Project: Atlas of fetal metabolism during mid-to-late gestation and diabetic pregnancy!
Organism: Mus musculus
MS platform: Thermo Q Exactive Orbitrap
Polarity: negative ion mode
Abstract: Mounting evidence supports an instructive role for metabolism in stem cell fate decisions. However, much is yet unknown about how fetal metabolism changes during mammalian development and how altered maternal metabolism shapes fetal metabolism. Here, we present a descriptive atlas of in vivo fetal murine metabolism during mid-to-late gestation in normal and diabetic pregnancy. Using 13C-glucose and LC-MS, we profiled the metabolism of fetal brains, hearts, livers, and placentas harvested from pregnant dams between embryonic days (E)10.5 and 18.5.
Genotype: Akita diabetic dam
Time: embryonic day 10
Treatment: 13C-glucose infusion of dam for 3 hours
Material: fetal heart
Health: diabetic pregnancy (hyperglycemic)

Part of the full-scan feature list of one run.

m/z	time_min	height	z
128.996	22.12	3.8e5	-
152.983	22.12	4.3e4	-
228.928	22.12	2.3e4	-
350.895	22.12	1.6e4	-
152.970	22.12	1.5e4	-
83.993	22.12	1.2e4	-
232.950	22.18	3.3e4	-
394.860	22.18	1.7e4	-
370.843	22.18	1.5e4	-
176.935	22.30	3.6e4	-
114.951	22.35	6.2e4	-
245.978	22.35	1.6e4	-
216.916	22.35	1.6e4	-
256.916	22.41	1.7e4	-
150.937	22.47	2.2e4	-
243.981	22.53	4.4e4	-
174.941	22.53	2.2e4	-
128.996	22.59	3.9e5	-
90.970	22.59	3.7e5	-
122.967	22.59	2.7e5	-
74.993	22.59	9.7e4	-
148.961	22.59	6.7e4	-
158.975	22.59	3.9e4	-
190.918	22.59	3.8e4	-
132.983	22.59	3.7e4	-
235.905	22.59	1.2e4	-
156.942	22.64	3.6e5	-
140.965	22.64	2.0e5	1
222.915	22.64	1.8e5	-
280.906	22.64	5.4e4	-
256.891	22.64	4.7e4	-
188.954	22.64	4.2e4	-
268.072	22.64	3.8e4	-
214.934	22.64	3.1e4	-
117.040	22.64	3.0e4	-
172.976	22.64	2.7e4	-
168.948	22.64	2.1e4	-
284.049	22.64	2.0e4	-
112.935	22.64	2.0e4	-
322.863	22.64	1.6e4	-
266.039	22.64	1.4e4	-
180.958	22.70	1.4e5	1
305.995	22.70	2.6e4	-
290.017	22.70	2.3e4	-
106.040	22.70	2.0e4	-
371.966	22.70	1.3e4	-
237.134	22.76	2.0e4	-
350.870	22.76	1.3e4	-
184.994	22.76	1.3e4	-
314.887	22.81	1.2e5	-
339.200	22.81	1.0e5	1
184.893	22.81	3.4e4	-
272.019	22.81	3.3e4	-
310.878	22.81	2.9e4	-
117.928	22.81	1.7e4	-
234.150	22.81	1.6e4	-
395.151	22.81	1.6e4	-
257.240	22.81	1.5e4	-
319.232	22.81	1.4e4	-
120.066	22.81	1.4e4	-
297.153	22.87	2.1e5	1
235.122	22.87	1.8e5	1
116.928	22.87	1.5e5	-
194.906	22.87	1.4e5	-
292.193	22.87	1.0e5	1
221.155	22.87	6.5e4	-
392.864	22.87	6.3e4	1
269.249	22.87	4.7e4	1
277.185	22.87	4.6e4	-
276.197	22.87	4.5e4	-
414.846	22.87	4.5e4	1
194.940	22.87	4.4e4	-
264.161	22.87	3.9e4	-
305.216	22.87	3.5e4	-
207.139	22.87	2.7e4	-
288.255	22.87	2.0e4	-
520.810	22.87	1.6e4	-
388.892	22.87	1.5e4	-
409.167	22.87	1.4e4	-
406.903	22.92	1.5e5	1
290.030	22.92	6.4e4	-
174.954	22.92	6.3e4	-
312.012	22.92	5.5e4	-
291.201	22.92	4.3e4	-
253.145	22.92	2.8e4	-
235.134	22.92	2.7e4	-
299.260	22.92	2.5e4	-
498.829	22.92	1.8e4	-
436.828	22.92	1.6e4	-
327.986	22.92	1.2e4	-
154.947	22.98	1.5e5	-
232.925	22.98	1.4e5	-
173.957	22.98	1.1e5	1
235.182	22.98	8.0e4	1
207.012	22.98	7.7e4	-
134.972	22.98	5.6e4	-
189.131	22.98	4.7e4	-
247.182	22.98	4.6e4	-
148.952	22.98	4.2e4	-
184.987	22.98	3.9e4	-
485.134	22.98	2.9e4	-
310.903	22.98	2.5e4	-
94.989	22.98	2.5e4	-
278.188	22.98	2.4e4	-
377.984	22.98	2.4e4	-
156.954	22.98	2.4e4	-
233.924	22.98	2.3e4	-
360.889	22.98	2.3e4	-
133.065	22.98	2.1e4	-
499.150	22.98	2.1e4	-
160.076	22.98	2.1e4	-
195.906	22.98	2.0e4	-
316.045	22.98	1.8e4	-
234.922	22.98	1.6e4	-
155.946	22.98	1.5e4	-
236.166	22.98	1.5e4	-
361.261	22.98	1.4e4	-
94.975	22.98	1.4e4	-
471.118	22.98	1.4e4	-
166.046	22.98	1.3e4	-
182.898	23.03	1.1e5	-
182.931	23.03	7.2e4	-
182.939	23.03	6.8e4	-
105.935	23.03	4.2e4	-
208.935	23.03	2.5e4	-
248.166	23.03	2.5e4	-
94.955	23.03	2.1e4	-
272.884	23.03	2.1e4	-
420.855	23.03	2.0e4	-
182.927	23.03	1.8e4	-
107.933	23.03	1.7e4	-
184.927	23.03	1.6e4	-
313.932	23.03	1.5e4	-
94.967	23.03	1.5e4	-
436.858	23.03	1.5e4	-
329.289	23.03	1.4e4	-
133.991	23.03	1.4e4	-
182.936	23.09	1.2e5	-
235.954	23.09	6.0e4	-
123.901	23.09	3.3e4	-
398.873	23.09	2.9e4	-
160.911	23.09	2.2e4	-
158.911	23.09	2.0e4	-
182.983	23.09	1.6e4	-
166.110	23.09	1.5e4	-
167.118	23.09	1.5e4	-
233.191	23.09	1.4e4	-
114.935	23.14	8.8e4	-
248.974	23.14	4.1e4	-
184.932	23.14	3.6e4	-
184.952	23.14	3.3e4	-
184.937	23.14	3.0e4	-
94.969	23.14	2.6e4	-
166.030	23.14	1.6e4	-
183.032	23.20	5.5e4	-
120.045	23.20	2.7e4	-
127.947	23.20	1.6e4	-
182.992	23.26	1.1e5	-
411.090	23.26	5.0e4	-
380.863	23.26	1.7e4	-
414.876	23.26	1.4e4	-
183.029	23.32	1.2e5	-
95.004	23.32	2.5e4	-
94.983	23.32	1.7e4	-
166.061	23.32	1.4e4	-
510.876	23.32	1.4e4	-
116.933	23.38	4.0e4	-
185.027	23.38	4.0e4	-
458.840	23.38	1.3e4	-
182.896	23.44	5.4e4	-
184.953	23.44	3.6e4	-
106.040	23.44	2.5e4	-
79.956	23.50	2.5e4	-
396.026	23.62	3.0e4	-
335.903	23.62	2.7e4	-
338.896	23.62	1.3e4	-
96.984	23.68	2.4e4	-
182.984	23.68	1.9e4	-
109.040	23.68	1.3e4	-
137.940	23.74	1.5e5	-
182.899	23.74	1.2e5	-
184.895	23.74	4.0e4	-
94.955	23.74	2.5e4	-
169.086	23.74	1.3e4	-
184.938	23.80	4.5e4	-
136.948	23.86	1.8e4	-
184.997	23.86	1.5e4	-
441.872	23.86	1.2e4	-
439.876	23.92	1.8e4	-
182.956	23.99	1.3e5	-
184.952	23.99	3.9e4	-
184.989	23.99	3.4e4	-
336.899	24.04	9.5e4	1
182.947	24.04	4.3e4	-
139.937	24.04	2.3e4	-
168.058	24.04	1.3e4	-
182.996	24.11	6.4e4	-
260.918	24.11	2.1e4	-
379.909	24.17	2.7e4	-
94.976	24.17	1.5e4	-
